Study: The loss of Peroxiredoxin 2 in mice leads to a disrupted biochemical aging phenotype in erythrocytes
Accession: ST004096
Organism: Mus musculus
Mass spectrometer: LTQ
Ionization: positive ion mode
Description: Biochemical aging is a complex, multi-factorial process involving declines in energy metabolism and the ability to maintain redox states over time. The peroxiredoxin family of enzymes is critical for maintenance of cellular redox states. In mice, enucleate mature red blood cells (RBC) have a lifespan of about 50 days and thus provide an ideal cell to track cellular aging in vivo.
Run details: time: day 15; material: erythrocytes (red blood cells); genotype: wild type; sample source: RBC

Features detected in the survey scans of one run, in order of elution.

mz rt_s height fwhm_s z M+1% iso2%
154.3 273 1.6e4 2 - - -
341.2 273 1.2e4 4 - - -
293.2 273 1.2e4 7 - - -
333.2 273 8.2e3 5 - - -
343.2 273 2.3e4 3 - - -
811.0 273 1.8e4 9 - - -
344.2 273 1.5e4 4 - - -
175.0 273 5.4e4 85 - - -
384.2 273 1.7e4 7 - - -
342.3 273 1.6e4 4 - - -
364.2 273 7.9e3 4 - - -
411.5 274 4.5e4 10 - - -
115.2 274 1.6e4 22 - - -
210.1 274 6.9e4 2 - - -
208.2 274 5.2e4 4 - - -
232.1 274 4.1e4 3 - - -
433.4 274 1.3e4 2 - - -
340.3 274 1.2e4 7 - - -
625.1 274 1.1e4 2 1 52 -
618.5 274 7.9e3 2 - - -
233.1 275 3.6e4 3 - - -
563.2 275 1.4e4 2 - - -
432.5 275 1.3e4 2 - - -
805.0 275 1.0e4 2 - - -
619.5 275 8.6e3 2 - - -
388.2 275 5.8e4 3 - - -
387.3 275 2.3e4 5 - - -
328.2 275 1.9e4 4 - - -
558.2 275 1.1e4 3 - - -
406.3 275 1.1e4 4 - - -
461.0 275 8.6e3 3 - - -
468.2 275 8.5e3 3 - - -
575.4 275 8.2e3 3 - - -
373.2 276 3.9e4 2 - - -
372.2 276 3.0e4 3 - - -
465.3 276 2.2e4 2 - - -
374.1 276 2.0e4 3 - - -
573.0 276 1.6e4 2 - - -
576.5 276 1.3e4 3 - - -
456.1 276 1.2e4 3 - - -
458.1 276 9.6e3 2 - - -
362.0 276 8.0e3 5 - - -
371.2 276 2.1e4 3 - - -
286.1 276 2.0e4 12 - - -
287.1 276 1.8e4 9 - - -
327.2 276 1.5e4 5 - - -
466.3 276 1.4e4 2 1 49 -
585.1 276 1.3e4 3 - - -
464.2 276 1.3e4 2 - - -
536.4 276 1.2e4 4 - - -
453.3 276 1.0e4 2 - - -
484.0 276 1.0e4 5 - - -
569.1 276 8.6e3 3 - - -
284.2 276 4.0e4 3 - - -
285.2 276 3.0e4 3 - - -
312.2 276 2.4e4 3 - - -
306.2 276 1.5e4 6 - - -
570.4 276 8.1e3 3 1 49 -
595.2 277 1.9e4 2 - - -
596.4 277 1.3e4 3 - - -
787.3 277 9.7e3 3 - - -
415.2 277 9.4e3 2 - - -
591.0 277 9.2e3 2 - - -
982.2 277 8.8e3 2 - - -
337.2 277 6.3e4 2 - - -
338.2 277 4.3e4 2 1 38 -
270.2 277 3.6e4 2 - - -
283.1 277 2.2e4 9 - - -
398.1 277 2.1e4 2 - - -
416.1 277 1.6e4 2 - - -
422.1 277 1.4e4 3 - - -
592.7 277 1.3e4 1 - - -
424.2 277 1.0e4 3 - - -
649.1 277 1.0e4 2 - - -
597.7 277 9.9e3 3 1 48 27
414.2 277 9.1e3 7 - - -
126.2 277 8.9e3 30 - - -
607.4 277 8.3e3 3 - - -
429.2 277 8.2e3 4 - - -
632.3 277 7.7e3 4 - - -
611.1 277 7.7e3 3 - - -
418.3 278 4.9e4 4 - - -
313.2 278 4.4e4 3 - - -
643.9 278 2.9e4 1 1 60 -
267.2 278 2.7e4 2 - - -
300.2 278 2.5e4 2 - - -
302.1 278 2.2e4 3 - - -
345.1 278 1.9e4 2 - - -
322.2 278 1.5e4 6 - - -
420.1 278 1.5e4 5 - - -
318.1 278 1.5e4 5 - - -
346.2 278 1.5e4 6 - - -
724.8 278 9.6e3 2 1 42 -
604.1 278 8.1e3 3 - - -
362.2 278 7.9e3 12 - - -
261.1 278 2.7e4 3 - - -
613.1 278 1.6e4 3 - - -
610.0 278 1.1e4 3 - - -
538.0 278 1.0e4 4 - - -
620.6 278 8.6e3 3 - - -
352.2 278 1.5e4 4 - - -
404.1 278 1.4e4 3 - - -
405.1 278 1.2e4 3 - - -
628.1 279 3.4e4 3 1 59 -
623.9 279 1.4e4 3 - - -
357.2 279 1.4e4 2 - - -
413.5 279 1.3e4 3 - - -
577.9 279 7.8e3 6 - - -
639.1 279 2.9e4 2 1 62 19
454.0 279 2.5e4 25 - - -
634.8 279 1.5e4 4 1 38 -
250.1 279 1.3e4 27 - - -
813.2 279 9.0e3 4 - - -
512.2 279 8.1e3 8 1 46 -
650.2 280 3.1e4 2 1 55 -
645.9 280 1.8e4 4 - - -
296.1 280 1.3e4 16 - - -
810.2 280 9.8e3 7 - - -
458.6 280 9.2e3 3 - - -
635.4 280 9.2e3 2 - - -
661.2 280 3.4e4 2 1 61 -
652.6 280 1.4e4 1 - - -
633.0 280 9.2e3 3 - - -
241.0 280 5.4e4 2 - - -
660.7 280 3.1e4 3 - - -
240.0 280 3.0e4 3 - - -
281.2 280 2.5e4 3 - - -
657.0 280 1.4e4 3 - - -
532.4 280 1.4e4 3 - - -
534.2 280 9.8e3 5 - - -
659.3 280 8.5e3 1 - - -
444.2 280 8.4e3 5 - - -
366.2 280 8.3e3 3 - - -
245.1 281 5.0e4 4 - - -
282.0 281 3.6e4 2 - - -
672.1 281 3.4e4 1 1 51 -
667.8 281 2.4e4 2 1 20 -
242.1 281 2.3e4 3 - - -
663.6 281 1.5e4 4 - - -
541.3 281 1.4e4 3 - - -
665.7 281 1.1e4 2 - - -
534.4 281 1.0e4 3 - - -
434.6 281 8.9e3 5 - - -
351.2 281 8.4e3 3 - - -
683.1 281 5.9e4 2 - - -
222.3 281 3.9e4 3 - - -
550.4 281 2.3e4 3 - - -
551.3 281 1.5e4 4 - - -
674.4 281 1.3e4 4 - - -
543.3 281 1.2e4 2 - - -
536.3 281 1.1e4 4 - - -
474.2 281 9.3e3 2 - - -
375.3 281 7.7e3 5 - - -
551.1 282 2.5e4 3 1 47 -
684.5 282 2.1e4 3 - - -
690.1 282 2.1e4 2 1 68 -
412.4 282 1.8e4 5 - - -
685.7 282 1.7e4 3 - - -
555.6 282 1.7e4 2 - - -
545.2 282 1.6e4 2 1 36 -
404.1 282 1.5e4 2 - - -
679.8 282 9.2e3 3 - - -
681.1 282 8.8e3 2 - - -
694.1 282 5.3e4 2 1 34 -
560.8 282 3.1e4 2 - - -
706.9 282 2.0e4 2 - - -
408.3 282 1.2e4 6 - - -
646.4 282 1.1e4 4 1 47 -
697.2 282 1.0e4 2 - - -
455.0 282 9.3e3 4 - - -
705.1 283 5.4e4 2 - - -
567.7 283 5.1e4 3 - - -
573.9 283 1.8e4 3 - - -
564.3 283 1.2e4 2 - - -
342.3 283 1.1e4 5 - - -
347.2 283 1.0e4 5 - - -
461.3 283 8.4e3 4 - - -
698.1 283 7.6e3 3 1 47 -
577.3 283 6.1e4 2 - - -
727.1 283 5.9e4 2 1 52 -
716.1 283 5.8e4 2 1 61 -
581.9 283 4.8e4 2 1 28 -
578.2 283 4.5e4 2 - - -
569.7 283 2.4e4 2 - - -
566.1 283 2.2e4 3 - - -
708.2 283 1.6e4 3 - - -
344.1 283 1.3e4 4 - - -
423.0 283 1.2e4 5 - - -
562.9 283 1.2e4 3 - - -
310.2 283 1.1e4 5 - - -
369.2 283 1.1e4 10 - - -
377.2 283 9.2e3 5 - - -
356.2 283 9.2e3 10 - - -
702.3 283 8.6e3 3 - - -
445.3 284 4.1e4 3 1 24 -
722.8 284 3.3e4 2 - - -
575.0 284 2.3e4 2 - - -
711.4 284 1.6e4 2 - - -
570.2 284 1.1e4 4 - - -
729.7 284 2.7e4 2 - - -
812.0 284 1.9e4 9 - - -
353.3 284 1.2e4 8 - - -
346.2 284 1.2e4 4 - - -
349.2 284 9.9e3 3 - - -
425.4 284 9.5e3 11 - - -
736.5 284 8.6e3 2 - - -
364.2 284 7.7e3 5 - - -
400.3 284 7.7e3 5 - - -
548.2 284 6.2e4 4 1 28 -
599.5 284 5.0e4 2 - - -
123.1 284 3.6e4 95 - - -
592.7 284 3.3e4 2 - - -
745.1 284 3.0e4 2 - - -
580.0 284 2.8e4 2 1 45 -
583.7 284 2.3e4 2 - - -
725.2 284 1.5e4 2 - - -
411.3 285 5.2e4 8 - - -
489.3 285 4.9e4 2 1 29 11
755.9 285 4.0e4 2 1 34 -
617.7 285 3.8e4 2 - - -
600.4 285 3.2e4 2 - - -
761.7 285 3.2e4 2 - - -
598.0 285 3.2e4 1 - - -
744.5 285 2.2e4 2 - - -
367.3 285 1.4e4 8 - - -
453.3 285 1.2e4 6 - - -
415.3 285 9.5e3 3 - - -
361.2 285 8.1e3 12 - - -
610.2 285 6.0e4 2 - - -
762.7 285 4.6e4 2 - - -
606.9 285 3.8e4 2 1 48 -
608.6 285 3.2e4 3 - - -
766.7 285 2.9e4 2 - - -
758.0 285 1.9e4 2 - - -
521.3 285 1.2e4 3 - - -
519.5 285 1.1e4 3 - - -
467.2 285 8.6e3 5 - - -
528.3 286 6.6e4 2 1 51 14
777.9 286 4.5e4 2 1 41 -
618.9 286 4.4e4 2 - - -
783.3 286 3.8e4 2 1 73 -
614.4 286 3.0e4 3 - - -
769.3 286 2.2e4 2 - - -
768.1 286 1.5e4 3 - - -
754.2 286 1.5e4 2 - - -
765.1 286 1.4e4 2 - - -
525.6 286 1.4e4 2 - - -
513.3 286 1.4e4 2 - - -
495.2 286 9.0e3 6 - - -
516.3 286 8.8e3 2 - - -
643.3 286 7.1e4 3 - - -
534.8 286 6.9e4 2 - - -
533.4 286 4.2e4 2 - - -
624.3 286 3.6e4 2 - - -
537.3 286 1.8e4 2 - - -
358.2 286 1.4e4 3 - - -
517.8 286 1.3e4 2 - - -
512.4 286 9.7e3 4 - - -
519.0 286 9.7e3 3 - - -
511.0 286 8.8e3 4 - - -
636.7 286 7.1e4 2 - - -
307.1 286 5.5e4 2 - - -
806.7 286 5.1e4 2 1 28 -
535.5 286 5.0e4 3 - - -
791.2 286 2.6e4 2 - - -
789.8 286 2.5e4 3 - - -
524.8 286 2.1e4 2 - - -
795.4 286 2.0e4 2 - - -
538.4 286 1.7e4 2 - - -
145.2 286 1.7e4 3 - - -
303.3 286 1.3e4 7 - - -
447.2 286 8.2e3 2 - - -
188.0 287 6.8e4 2 - - -
315.2 287 6.6e4 2 - - -
799.9 287 4.8e4 2 1 66 -
539.6 287 4.6e4 2 - - -
812.6 287 3.1e4 2 - - -
541.1 287 2.5e4 2 - - -
546.5 287 2.5e4 2 - - -
260.1 287 2.2e4 3 - - -
554.1 287 7.0e4 2 - - -
654.3 287 6.9e4 2 - - -
810.7 287 6.2e4 2 - - -
555.2 287 4.8e4 2 - - -
547.1 287 4.8e4 3 - - -
821.8 287 4.5e4 2 - - -
177.0 287 4.3e4 89 - - -
159.2 287 2.2e4 56 - - -
193.1 287 1.9e4 12 - - -
421.2 287 7.9e3 8 - - -
561.4 288 6.1e4 1 - - -
670.9 288 5.4e4 2 - - -
560.3 288 3.3e4 3 - - -
553.0 288 3.0e4 2 - - -
820.1 288 2.3e4 2 - - -
835.9 288 1.2e4 5 - - -
122.3 288 8.4e3 10 - - -
854.9 288 6.6e4 2 - - -
811.2 288 3.4e4 4 - - -
266.2 288 3.2e4 2 - - -
836.3 288 2.0e4 4 - - -
842.2 288 1.8e4 2 - - -
831.0 288 1.1e4 2 - - -
590.2 288 5.7e4 2 - - -
668.5 288 5.2e4 2 - - -
582.7 288 3.3e4 3 - - -
864.4 288 2.1e4 3 - - -
342.3 288 1.9e4 2 - - -
409.9 288 1.7e4 2 - - -
404.6 288 1.3e4 2 - - -
422.4 288 1.1e4 2 - - -
306.4 288 7.7e3 2 - - -
584.4 289 6.7e4 2 - - -
685.1 289 6.5e4 2 - - -
602.4 289 5.8e4 3 - - -
876.9 289 4.6e4 2 1 67 -
592.4 289 4.1e4 1 - - -
897.3 289 2.3e4 2 - - -
901.4 289 2.5e4 3 - - -
919.4 290 3.3e4 2 - - -
525.8 290 2.3e4 2 - - -
911.3 290 1.4e4 2 - - -
524.0 290 1.2e4 4 - - -
912.6 290 8.9e3 3 - - -
751.4 290 7.2e4 1 - - -
282.3 290 3.6e4 2 - - -
921.2 290 3.1e4 4 - - -
537.2 290 2.7e4 2 - - -
525.2 290 2.5e4 3 - - -
534.4 290 2.1e4 4 - - -
447.5 290 1.9e4 4 - - -
540.9 290 1.7e4 4 - - -
535.4 290 1.6e4 3 - - -
436.2 290 7.5e3 5 - - -
634.2 290 6.9e4 2 - - -
784.5 290 6.9e4 4 1 73 -
781.3 290 5.7e4 2 - - -
569.3 290 4.9e4 5 - - -
730.1 290 4.7e4 5 - - -
958.2 290 4.3e4 2 - - -
542.6 290 3.9e4 2 - - -
551.3 290 2.6e4 2 - - -
554.4 290 2.5e4 2 - - -
921.6 290 2.0e4 3 - - -
856.3 290 1.0e4 5 - - -
105.1 290 8.8e3 12 - - -
575.8 291 7.2e4 2 - - -
648.4 291 7.1e4 2 - - -
651.2 291 6.9e4 3 - - -
656.2 291 5.8e4 4 - - -
565.6 291 5.8e4 4 - - -
782.1 291 5.1e4 2 1 39 -
774.1 291 4.2e4 2 - - -
669.7 291 3.7e4 2 - - -
566.8 291 3.5e4 2 - - -
965.6 291 1.6e4 3 - - -
811.1 291 5.7e4 1 1 45 -
578.4 291 5.0e4 3 - - -
819.3 291 4.1e4 3 - - -
802.4 291 3.9e4 1 - - -
663.3 291 3.9e4 2 - - -
800.7 291 2.8e4 2 - - -
992.1 291 2.3e4 2 - - -
523.0 291 1.2e4 5 - - -
841.8 292 4.8e4 2 - - -
837.0 292 3.3e4 2 - - -
318.3 292 2.3e4 3 - - -
821.6 292 2.1e4 2 - - -
590.2 292 6.7e4 4 - - -
700.9 292 5.9e4 2 - - -
810.7 292 3.8e4 3 - - -
851.5 292 3.0e4 1 - - -
828.3 292 2.4e4 2 - - -
609.7 292 2.3e4 2 - - -
716.2 292 2.3e4 2 - - -
507.4 292 1.8e4 3 - - -
412.7 292 1.8e4 3 - - -
566.1 292 1.7e4 3 - - -
502.2 292 1.2e4 2 - - -
638.0 292 6.1e4 2 - - -
734.0 292 4.5e4 2 1 40 -
747.6 292 3.9e4 2 - - -
727.4 292 3.7e4 2 - - -
628.6 292 3.7e4 3 - - -
459.3 292 2.1e4 2 - - -
295.4 292 1.7e4 6 - - -
777.5 292 1.1e4 3 - - -
874.5 292 7.9e3 3 - - -
288.2 293 6.5e4 2 - - -
498.2 293 4.8e4 2 - - -
637.1 293 4.6e4 2 - - -
755.0 293 4.3e4 1 - - -
719.0 293 3.8e4 2 - - -
650.7 293 3.5e4 2 - - -
634.5 293 1.5e4 2 - - -
744.8 293 1.5e4 2 - - -
644.2 293 2.2e4 3 - - -
577.5 293 1.8e4 2 - - -
129.1 294 5.2e4 95 - - -
560.3 294 1.6e4 2 - - -
